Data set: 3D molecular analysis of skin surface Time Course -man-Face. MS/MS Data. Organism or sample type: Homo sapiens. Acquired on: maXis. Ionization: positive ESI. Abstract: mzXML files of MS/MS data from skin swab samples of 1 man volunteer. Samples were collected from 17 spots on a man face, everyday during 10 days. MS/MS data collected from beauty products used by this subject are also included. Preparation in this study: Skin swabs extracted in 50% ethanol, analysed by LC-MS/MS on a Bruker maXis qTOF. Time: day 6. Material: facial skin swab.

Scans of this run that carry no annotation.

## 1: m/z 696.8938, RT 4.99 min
(172.141 24) / (239.155 29) / (323.182 26) / (464.765 35) / (539.205 26) / (631.376 26) / (685.411 28) / (694.374 30) / (694.875 28) / (696.893 100)

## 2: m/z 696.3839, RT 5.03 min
(194.933 12) / (231.125 17) / (256.880 15) / (292.923 17) / (386.213 12) / (437.185 13) / (648.438 12) / (686.908 12) / (693.040 14) / (696.388 100)

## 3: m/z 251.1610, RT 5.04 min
(97.096 19) / (108.894 20) / (111.119 20) / (129.927 16) / (228.064 16) / (231.171 15) / (233.123 19) / (233.147 16) / (249.112 19) / (251.161 100)

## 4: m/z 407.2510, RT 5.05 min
(125.090 53) / (147.047 53) / (156.972 76) / (196.906 53) / (262.896 76) / (273.189 79) / (297.210 81) / (390.240 63) / (405.220 100) / (405.276 56)

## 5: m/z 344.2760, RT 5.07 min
(129.080 16) / (188.783 15) / (211.149 13) / (231.143 16) / (233.149 20) / (240.236 14) / (291.959 12) / (299.148 14) / (326.304 16) / (344.276 100)

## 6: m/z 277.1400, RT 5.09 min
(104.054 14) / (109.098 12) / (155.110 11) / (162.016 12) / (166.866 16) / (179.192 12) / (225.078 12) / (239.093 11) / (267.069 11) / (277.141 100)

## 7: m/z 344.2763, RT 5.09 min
(112.984 10) / (183.176 11) / (233.157 10) / (239.155 11) / (240.247 14) / (256.106 13) / (277.145 11) / (285.211 11) / (295.339 11) / (344.280 100)

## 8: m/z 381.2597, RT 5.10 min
(107.086 17) / (115.037 16) / (198.989 23) / (273.970 24) / (315.235 15) / (331.211 22) / (361.227 16) / (378.275 18) / (379.246 30) / (381.262 100)

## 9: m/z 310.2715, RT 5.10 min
(147.076 29) / (211.864 30) / (238.116 31) / (247.253 31) / (257.752 28) / (263.219 31) / (266.133 43) / (289.127 29) / (308.127 57) / (310.272 100)

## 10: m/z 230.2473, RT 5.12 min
(109.104 24) / (122.101 14) / (140.815 2) / (181.944 5) / (191.005 8) / (200.117 16) / (212.166 15) / (212.233 18) / (228.267 67) / (230.248 100)

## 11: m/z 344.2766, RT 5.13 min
(98.979 60) / (156.075 53) / (196.030 78) / (233.142 57) / (242.240 69) / (245.148 51) / (285.199 100) / (288.217 49) / (295.322 60) / (344.280 58)

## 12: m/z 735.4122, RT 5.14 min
(134.924 15) / (209.124 16) / (365.103 14) / (395.242 15) / (437.210 20) / (437.298 18) / (643.411 18) / (704.937 16) / (731.235 21) / (735.414 100)

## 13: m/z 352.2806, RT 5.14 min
(135.044 33) / (143.025 22) / (149.021 32) / (283.158 39) / (303.186 25) / (315.196 26) / (331.207 23) / (333.224 25) / (350.005 28) / (352.278 100)

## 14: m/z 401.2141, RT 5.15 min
(200.122 20) / (211.095 20) / (239.152 15) / (243.213 17) / (269.126 15) / (294.181 21) / (308.130 18) / (333.151 17) / (399.233 14) / (401.214 100)

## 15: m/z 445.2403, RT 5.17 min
(231.135 12) / (303.169 12) / (334.173 12) / (335.189 15) / (429.747 13) / (442.252 14) / (443.231 15) / (443.238 41) / (443.739 17) / (445.241 100)

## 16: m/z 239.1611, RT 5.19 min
(148.118 12) / (163.082 14) / (174.026 14) / (181.062 16) / (195.128 19) / (213.158 12) / (219.213 23) / (221.189 13) / (237.117 23) / (239.163 100)

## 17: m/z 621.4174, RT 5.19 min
(142.937 21) / (189.081 20) / (190.057 30) / (294.147 23) / (383.133 21) / (443.282 24) / (497.782 21) / (590.327 22) / (619.397 27) / (621.417 100)

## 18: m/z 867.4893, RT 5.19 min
(137.062 22) / (245.126 26) / (285.110 22) / (403.267 26) / (486.439 22) / (786.430 23) / (830.539 24) / (864.363 25) / (865.129 24) / (867.487 100)

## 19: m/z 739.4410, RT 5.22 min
(153.054 26) / (289.170 30) / (300.123 23) / (362.926 22) / (423.105 19) / (719.410 28) / (720.718 24) / (735.730 28) / (736.413 44) / (739.449 100)

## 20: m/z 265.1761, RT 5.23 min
(109.929 19) / (155.139 25) / (182.119 27) / (223.126 20) / (227.176 24) / (241.104 18) / (247.164 100) / (263.132 38) / (263.171 32) / (263.197 22)

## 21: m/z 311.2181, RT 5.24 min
(158.966 20) / (185.055 28) / (216.048 20) / (221.204 18) / (241.141 23) / (245.157 20) / (285.174 19) / (309.141 34) / (309.197 56) / (311.218 100)

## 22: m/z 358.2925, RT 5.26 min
(116.089 30) / (131.059 37) / (237.226 46) / (245.927 34) / (297.097 33) / (299.213 35) / (325.225 36) / (340.222 39) / (355.279 31) / (358.291 100)

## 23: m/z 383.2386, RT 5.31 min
(100.077 15) / (165.071 12) / (244.105 14) / (257.078 18) / (283.077 15) / (295.199 16) / (322.206 14) / (327.724 13) / (381.259 85) / (383.240 100)

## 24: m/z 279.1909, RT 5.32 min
(171.124 63) / (189.166 61) / (197.015 59) / (198.882 75) / (219.145 75) / (261.221 63) / (263.203 68) / (277.179 99) / (277.214 61) / (279.192 100)

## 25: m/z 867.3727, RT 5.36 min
(209.164 5) / (298.102 5) / (424.228 4) / (453.168 100) / (454.169 33) / (455.157 11) / (455.184 11) / (457.180 7) / (780.380 5) / (803.015 5)

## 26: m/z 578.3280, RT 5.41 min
(107.049 51) / (322.206 49) / (361.207 47) / (362.786 70) / (419.249 55) / (431.225 48) / (461.257 51) / (487.269 48) / (519.247 48) / (578.324 100)

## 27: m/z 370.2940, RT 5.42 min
(125.093 19) / (137.090 16) / (268.260 41) / (269.268 28) / (301.179 16) / (329.160 17) / (352.275 16) / (367.273 16) / (368.246 15) / (370.291 100)

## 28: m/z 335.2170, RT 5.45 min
(163.080 25) / (178.115 21) / (193.929 25) / (273.235 26) / (277.141 24) / (279.133 34) / (317.206 32) / (321.175 34) / (333.211 39) / (335.218 100)

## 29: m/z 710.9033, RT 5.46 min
(353.207 24) / (437.202 26) / (503.272 21) / (578.812 24) / (643.875 22) / (686.391 23) / (688.416 26) / (707.651 23) / (708.456 23) / (710.911 100)

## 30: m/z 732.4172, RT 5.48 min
(177.059 22) / (335.145 23) / (344.301 21) / (509.071 23) / (533.278 25) / (642.839 25) / (700.088 30) / (729.397 33) / (730.383 37) / (732.425 100)

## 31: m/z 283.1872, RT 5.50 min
(97.102 36) / (223.212 30) / (241.762 14) / (254.157 30) / (263.209 23) / (265.254 25) / (267.192 24) / (269.210 30) / (281.213 31) / (283.191 100)

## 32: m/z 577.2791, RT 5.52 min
(142.938 10) / (287.116 8) / (287.170 8) / (295.199 8) / (311.126 100) / (312.131 11) / (313.199 7) / (349.152 7) / (575.313 26) / (575.386 9)

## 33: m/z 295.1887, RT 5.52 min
(101.068 84) / (109.041 98) / (189.139 88) / (192.159 100) / (237.219 82) / (239.176 86) / (293.151 96) / (293.186 94) / (293.212 94) / (293.267 100)

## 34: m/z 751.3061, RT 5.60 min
(337.111 26) / (338.112 17) / (437.190 100) / (438.192 46) / (440.178 17) / (483.227 16) / (655.451 16) / (733.179 23) / (737.151 23) / (749.468 19)

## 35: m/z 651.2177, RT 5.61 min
(180.901 10) / (311.107 8) / (337.104 100) / (338.105 31) / (339.098 7) / (339.133 9) / (367.258 7) / (459.046 9) / (649.339 7) / (649.459 9)

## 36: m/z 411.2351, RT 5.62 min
(254.249 25) / (301.179 24) / (343.127 23) / (344.135 23) / (350.973 24) / (361.147 25) / (373.194 22) / (373.271 24) / (409.265 22) / (411.232 100)

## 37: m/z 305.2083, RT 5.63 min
(80.027 12) / (109.062 14) / (227.209 12) / (267.193 11) / (303.138 10) / (303.153 13) / (303.166 16) / (303.193 21) / (303.224 11) / (305.208 100)

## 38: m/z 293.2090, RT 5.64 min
(155.142 19) / (163.151 36) / (186.118 29) / (235.121 38) / (236.221 41) / (251.161 37) / (273.189 21) / (275.196 18) / (291.192 89) / (293.208 100)

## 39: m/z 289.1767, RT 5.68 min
(109.064 27) / (152.117 16) / (205.185 17) / (220.964 9) / (250.181 13) / (251.195 18) / (273.176 22) / (287.143 19) / (287.217 28) / (289.178 100)

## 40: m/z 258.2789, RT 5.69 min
(102.986 13) / (143.032 12) / (146.066 11) / (167.143 12) / (220.219 10) / (223.173 12) / (233.002 9) / (233.202 8) / (239.207 8) / (258.278 100)

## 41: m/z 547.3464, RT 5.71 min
(217.084 38) / (243.123 34) / (245.107 30) / (293.212 30) / (391.216 34) / (463.212 36) / (474.048 36) / (518.012 36) / (544.969 41) / (545.347 100)

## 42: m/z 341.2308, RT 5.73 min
(164.075 28) / (171.786 30) / (229.202 28) / (268.809 33) / (282.279 44) / (295.219 27) / (300.171 30) / (339.207 43) / (339.248 100) / (341.227 86)

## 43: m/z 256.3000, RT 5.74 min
(97.102 56) / (111.046 33) / (121.098 33) / (139.120 47) / (151.110 38) / (187.159 39) / (237.226 36) / (239.204 45) / (240.276 33) / (256.298 100)

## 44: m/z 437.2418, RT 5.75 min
(199.170 13) / (199.194 9) / (200.178 9) / (221.145 8) / (355.128 9) / (368.079 9) / (418.081 8) / (422.202 8) / (435.240 9) / (437.242 100)

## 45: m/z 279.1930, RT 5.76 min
(109.106 40) / (126.090 29) / (179.141 31) / (183.901 35) / (219.042 30) / (219.175 32) / (261.231 33) / (270.813 34) / (277.177 35) / (279.193 100)

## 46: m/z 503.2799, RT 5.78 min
(129.152 22) / (135.116 16) / (162.047 17) / (163.064 15) / (165.050 16) / (205.148 22) / (273.170 19) / (429.207 16) / (501.283 100) / (501.326 17)

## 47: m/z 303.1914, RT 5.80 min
(91.054 20) / (96.941 20) / (120.951 22) / (168.009 18) / (213.237 21) / (228.073 19) / (269.115 23) / (283.315 18) / (284.289 19) / (303.191 100)

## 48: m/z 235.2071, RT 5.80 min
(91.055 41) / (137.825 33) / (147.117 37) / (151.144 44) / (175.152 41) / (176.025 37) / (217.181 41) / (233.114 48) / (233.196 53) / (235.211 100)

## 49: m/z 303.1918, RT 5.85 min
(135.083 22) / (161.131 16) / (168.848 18) / (229.183 15) / (245.072 15) / (245.160 21) / (266.227 15) / (272.932 22) / (301.282 23) / (303.191 100)

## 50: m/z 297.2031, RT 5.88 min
(121.065 16) / (158.963 17) / (184.130 23) / (239.130 15) / (257.246 26) / (258.257 35) / (275.781 17) / (282.287 16) / (295.226 45) / (297.202 100)

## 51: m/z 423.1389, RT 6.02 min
(295.192 29) / (295.240 29) / (338.308 34) / (354.168 29) / (355.156 100) / (355.237 35) / (356.154 34) / (357.148 34) / (382.175 30) / (421.265 32)

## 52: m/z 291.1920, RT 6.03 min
(123.029 4) / (125.070 5) / (126.101 5) / (168.076 4) / (177.032 5) / (234.091 5) / (241.079 5) / (289.109 5) / (289.151 9) / (291.193 100)

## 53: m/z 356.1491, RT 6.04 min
(103.055 79) / (155.181 100) / (185.125 77) / (197.890 77) / (272.939 79) / (302.950 68) / (308.151 98) / (313.298 79) / (331.191 75) / (354.254 75)

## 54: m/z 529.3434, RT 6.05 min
(179.160 31) / (400.872 36) / (473.216 32) / (505.276 33) / (506.286 34) / (511.894 39) / (526.315 33) / (526.810 54) / (527.292 34) / (529.351 100)

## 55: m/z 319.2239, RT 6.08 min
(98.091 12) / (165.094 11) / (175.036 10) / (191.021 10) / (191.916 12) / (301.217 25) / (316.310 11) / (317.043 10) / (317.211 48) / (319.224 100)

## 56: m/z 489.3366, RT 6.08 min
(111.050 9) / (279.106 9) / (357.130 11) / (400.964 9) / (466.263 9) / (470.337 10) / (486.031 11) / (487.295 14) / (487.770 10) / (489.341 100)

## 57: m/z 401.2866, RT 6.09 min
(130.995 9) / (135.053 8) / (239.238 8) / (273.206 9) / (289.152 8) / (305.216 11) / (338.333 9) / (358.146 9) / (399.315 12) / (401.288 100)

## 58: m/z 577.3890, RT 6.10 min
(180.949 7) / (226.956 7) / (249.149 6) / (261.150 8) / (351.174 7) / (361.179 9) / (518.323 7) / (546.178 7) / (575.827 8) / (577.391 100)

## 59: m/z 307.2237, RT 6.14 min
(220.071 35) / (234.085 33) / (256.214 49) / (269.239 32) / (271.219 46) / (287.201 33) / (289.224 38) / (291.238 33) / (305.213 100) / (307.227 79)

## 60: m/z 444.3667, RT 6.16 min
(247.036 19) / (261.233 22) / (383.269 19) / (396.045 18) / (400.151 17) / (400.187 18) / (419.188 20) / (442.256 21) / (442.394 19) / (444.367 100)

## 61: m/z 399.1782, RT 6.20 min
(142.942 2) / (144.100 2) / (167.050 2) / (179.917 2) / (245.899 2) / (257.710 2) / (283.258 3) / (288.011 2) / (341.269 2) / (399.178 100)

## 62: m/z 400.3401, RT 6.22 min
(144.103 4) / (151.073 4) / (192.849 4) / (277.887 5) / (325.850 4) / (329.192 3) / (341.264 7) / (381.005 3) / (397.274 5) / (400.343 100)

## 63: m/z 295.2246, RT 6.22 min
(127.111 8) / (157.084 9) / (158.958 8) / (179.139 9) / (219.210 8) / (259.209 11) / (277.211 14) / (293.171 7) / (293.208 32) / (295.224 100)

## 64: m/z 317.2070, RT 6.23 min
(189.234 8) / (209.193 13) / (213.167 9) / (216.118 8) / (229.850 10) / (235.130 9) / (280.294 12) / (301.217 9) / (315.344 19) / (317.208 100)

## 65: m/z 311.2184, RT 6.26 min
(183.159 27) / (207.094 22) / (225.011 22) / (235.005 28) / (281.161 20) / (291.191 35) / (304.927 40) / (309.128 25) / (309.240 24) / (311.217 100)

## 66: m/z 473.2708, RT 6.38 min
(132.994 8) / (142.943 8) / (199.124 7) / (199.202 8) / (227.203 13) / (243.126 8) / (339.161 18) / (465.408 8) / (470.934 7) / (473.271 100)

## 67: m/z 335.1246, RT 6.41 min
(193.164 8) / (228.004 8) / (238.088 9) / (293.212 8) / (295.165 32) / (296.171 9) / (312.822 9) / (315.189 9) / (333.285 10) / (335.126 100)

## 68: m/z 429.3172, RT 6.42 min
(181.094 10) / (190.092 10) / (227.201 21) / (277.187 10) / (309.285 12) / (353.146 13) / (403.386 10) / (427.291 16) / (427.362 23) / (429.319 100)

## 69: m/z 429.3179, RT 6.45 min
(132.079 21) / (211.204 23) / (227.202 33) / (291.177 23) / (296.215 25) / (371.178 23) / (426.148 21) / (427.276 26) / (427.367 21) / (429.315 100)

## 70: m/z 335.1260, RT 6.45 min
(137.850 14) / (153.128 14) / (223.161 13) / (267.944 13) / (269.145 18) / (287.076 14) / (295.170 26) / (309.900 12) / (333.162 11) / (335.127 100)

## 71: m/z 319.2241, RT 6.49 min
(181.963 26) / (205.194 21) / (232.781 23) / (269.299 28) / (301.215 72) / (302.211 35) / (303.229 26) / (317.205 37) / (317.278 21) / (319.224 100)

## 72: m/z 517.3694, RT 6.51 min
(111.046 17) / (199.090 17) / (324.300 21) / (401.833 17) / (514.962 43) / (515.286 20) / (515.354 17) / (515.370 25) / (515.629 16) / (517.370 100)

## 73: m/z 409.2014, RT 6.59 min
(95.054 12) / (175.089 12) / (195.058 12) / (310.311 13) / (339.211 14) / (341.197 13) / (358.227 17) / (358.730 15) / (407.193 12) / (409.202 100)

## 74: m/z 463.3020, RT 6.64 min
(155.069 6) / (165.091 5) / (187.146 5) / (261.201 5) / (394.186 5) / (424.271 21) / (429.322 6) / (431.208 6) / (460.295 6) / (463.303 100)

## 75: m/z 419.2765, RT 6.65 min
(95.098 6) / (252.785 5) / (315.185 6) / (318.288 5) / (363.226 6) / (376.708 5) / (377.161 5) / (380.760 6) / (398.950 6) / (419.278 100)

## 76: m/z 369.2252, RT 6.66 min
(137.057 17) / (222.909 18) / (295.188 23) / (296.195 34) / (309.130 17) / (327.180 21) / (333.282 19) / (336.315 17) / (367.250 42) / (369.229 100)

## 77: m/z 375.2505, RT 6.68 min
(261.196 38) / (265.147 32) / (271.157 42) / (285.187 50) / (329.216 40) / (334.115 44) / (372.245 42) / (372.295 38) / (373.267 46) / (375.249 100)

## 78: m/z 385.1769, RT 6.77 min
(111.903 12) / (178.846 12) / (213.987 9) / (301.148 12) / (326.248 13) / (342.228 11) / (349.386 12) / (383.182 46) / (383.288 9) / (385.177 100)

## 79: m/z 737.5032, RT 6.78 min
(167.112 18) / (174.786 17) / (226.962 21) / (527.836 18) / (551.863 23) / (635.437 17) / (718.412 17) / (729.443 18) / (735.420 21) / (737.502 100)

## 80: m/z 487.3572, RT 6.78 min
(113.100 15) / (134.088 16) / (142.980 19) / (247.118 13) / (319.287 13) / (339.062 12) / (353.273 13) / (484.277 18) / (485.342 23) / (487.360 100)

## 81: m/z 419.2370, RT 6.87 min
(215.989 17) / (309.053 20) / (309.204 58) / (332.980 24) / (333.184 20) / (340.287 19) / (351.248 100) / (352.245 19) / (353.176 17) / (416.779 24)

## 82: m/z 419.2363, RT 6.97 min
(99.044 10) / (125.935 10) / (239.145 11) / (351.250 100) / (352.248 10) / (358.247 12) / (416.271 10) / (416.401 12) / (417.267 14) / (417.309 24)

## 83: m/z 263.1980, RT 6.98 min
(122.088 18) / (161.128 12) / (174.176 15) / (183.140 15) / (186.085 13) / (241.107 16) / (248.295 10) / (261.104 8) / (261.141 14) / (263.197 100)

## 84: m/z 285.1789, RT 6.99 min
(139.106 7) / (163.145 6) / (217.067 6) / (223.244 6) / (239.157 6) / (245.103 5) / (248.895 6) / (265.163 6) / (283.143 5) / (285.181 100)

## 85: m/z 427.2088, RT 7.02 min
(142.941 4) / (151.098 3) / (226.954 3) / (232.073 3) / (311.194 3) / (311.223 3) / (340.791 3) / (425.213 5) / (425.290 4) / (427.209 100)

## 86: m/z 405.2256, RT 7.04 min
(231.150 12) / (245.824 14) / (279.166 13) / (325.272 100) / (326.277 25) / (326.308 13) / (339.250 77) / (339.788 12) / (402.260 13) / (405.225 27)

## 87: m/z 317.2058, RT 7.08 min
(80.950 5) / (121.129 9) / (228.241 5) / (250.111 10) / (253.212 5) / (257.185 8) / (270.302 9) / (275.201 23) / (299.263 5) / (317.208 100)

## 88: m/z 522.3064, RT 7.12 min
(205.060 20) / (210.043 18) / (285.187 33) / (317.215 20) / (337.945 20) / (372.272 24) / (419.197 18) / (419.225 19) / (456.321 22) / (522.310 100)

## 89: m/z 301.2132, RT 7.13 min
(138.138 25) / (178.170 22) / (235.131 19) / (236.212 24) / (264.253 25) / (268.072 19) / (297.175 18) / (299.093 28) / (299.197 20) / (301.214 100)

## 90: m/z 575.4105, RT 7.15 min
(195.067 6) / (237.078 6) / (319.262 6) / (325.160 6) / (362.210 6) / (411.196 6) / (495.373 10) / (496.375 8) / (505.350 6) / (575.413 100)

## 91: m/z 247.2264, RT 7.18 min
(82.991 26) / (103.073 41) / (135.056 40) / (135.107 23) / (136.080 24) / (166.162 26) / (217.199 23) / (229.215 100) / (230.221 55) / (245.088 23)

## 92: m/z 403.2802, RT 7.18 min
(204.903 8) / (229.214 10) / (230.221 10) / (267.179 8) / (271.166 8) / (275.197 9) / (332.770 10) / (371.799 8) / (400.310 9) / (403.282 100)

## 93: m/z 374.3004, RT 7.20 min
(112.017 9) / (177.106 9) / (194.200 10) / (228.852 9) / (254.211 14) / (260.182 10) / (272.055 10) / (299.199 13) / (372.254 14) / (374.301 100)

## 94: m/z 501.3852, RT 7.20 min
(158.965 31) / (210.118 31) / (219.171 30) / (273.176 100) / (299.003 28) / (375.203 28) / (431.915 27) / (498.361 44) / (499.375 84) / (499.728 31)

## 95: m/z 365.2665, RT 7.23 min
(158.968 14) / (265.131 15) / (277.887 15) / (296.894 14) / (303.238 20) / (339.810 14) / (362.779 18) / (363.135 15) / (363.234 16) / (365.265 100)

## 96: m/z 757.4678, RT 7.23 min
(192.032 20) / (305.171 14) / (407.261 13) / (556.121 14) / (645.830 13) / (664.706 15) / (696.654 22) / (738.410 15) / (755.487 23) / (757.473 100)

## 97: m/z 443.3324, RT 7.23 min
(149.091 12) / (220.112 13) / (241.156 11) / (269.253 12) / (307.167 10) / (363.165 10) / (377.264 44) / (441.215 11) / (441.312 15) / (443.334 100)

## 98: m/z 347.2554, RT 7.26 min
(185.023 24) / (252.247 15) / (295.247 40) / (313.280 34) / (317.160 27) / (329.196 25) / (345.251 29) / (347.256 100)

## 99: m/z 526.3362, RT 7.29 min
(114.021 38) / (319.194 23) / (327.213 31) / (346.205 22) / (353.270 33) / (484.321 22) / (496.331 21) / (515.851 24) / (523.820 32) / (526.344 100)

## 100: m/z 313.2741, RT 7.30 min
(105.069 75) / (197.082 77) / (251.233 77) / (257.234 72) / (275.193 72) / (293.280 72) / (294.170 85) / (297.278 94) / (311.205 72) / (311.214 100)
